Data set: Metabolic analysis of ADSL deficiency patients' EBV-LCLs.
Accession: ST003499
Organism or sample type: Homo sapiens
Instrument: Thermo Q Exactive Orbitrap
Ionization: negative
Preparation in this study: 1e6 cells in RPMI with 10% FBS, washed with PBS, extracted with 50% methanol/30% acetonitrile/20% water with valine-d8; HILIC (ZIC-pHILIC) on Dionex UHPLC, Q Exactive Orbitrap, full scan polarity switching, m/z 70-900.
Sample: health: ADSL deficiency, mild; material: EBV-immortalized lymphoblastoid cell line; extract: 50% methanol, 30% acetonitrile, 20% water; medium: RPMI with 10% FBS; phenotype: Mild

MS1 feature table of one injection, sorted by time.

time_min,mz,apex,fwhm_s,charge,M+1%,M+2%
7.32,143.035,1.9e5,192,-,-,-
7.32,360.131,1.4e5,16,-,-,-
7.32,71.014,1.4e5,35,-,-,-
7.32,219.167,8.8e4,29,-,-,-
7.34,101.024,4.4e5,29,-,-,-
7.34,242.052,4.2e5,24,-,-,-
7.34,113.025,2.6e5,30,-,-,-
7.34,212.835,2.0e5,183,-,-,-
7.34,413.978,7.6e4,19,-,-,-
7.34,349.162,7.4e4,24,-,-,-
7.34,151.076,5.2e4,41,-,-,-
7.36,80.012,3.6e5,27,-,-,-
7.36,308.013,1.1e5,19,-,-,-
7.38,219.186,1.2e5,25,-,-,-
7.40,76.970,3.2e5,6,-,-,-
7.40,116.935,6.7e4,108,-,-,-
7.43,348.006,7.3e4,23,-,-,-
7.43,200.174,4.8e4,52,-,-,-
7.45,73.030,5.2e5,16,-,-,-
7.47,101.024,5.5e5,18,-,-,-
7.47,283.155,6.0e4,48,-,-,-
7.47,85.012,4.9e4,23,-,-,-
7.49,219.164,1.3e5,114,-,-,-
7.49,203.093,5.9e4,59,-,-,-
7.49,386.183,4.9e4,47,-,-,-
7.51,211.001,3.5e5,18,-,-,-
7.51,206.103,6.3e4,37,-,-,-
7.51,190.072,5.4e4,29,-,-,-
7.53,94.978,7.6e4,27,-,-,-
7.53,312.953,5.7e4,25,-,-,-
7.55,219.186,1.1e5,28,-,-,-
7.55,227.079,9.8e4,18,-,-,-
7.55,219.142,7.7e4,39,-,-,-
7.55,219.208,6.4e4,38,-,-,-
7.55,224.999,5.3e4,18,-,-,-
7.55,141.019,4.9e4,13,-,-,-
7.57,222.098,5.2e5,24,1,10,-
7.57,80.917,2.5e5,46,-,-,-
7.57,78.919,2.5e5,56,-,-,-
7.57,246.981,7.6e4,25,-,-,-
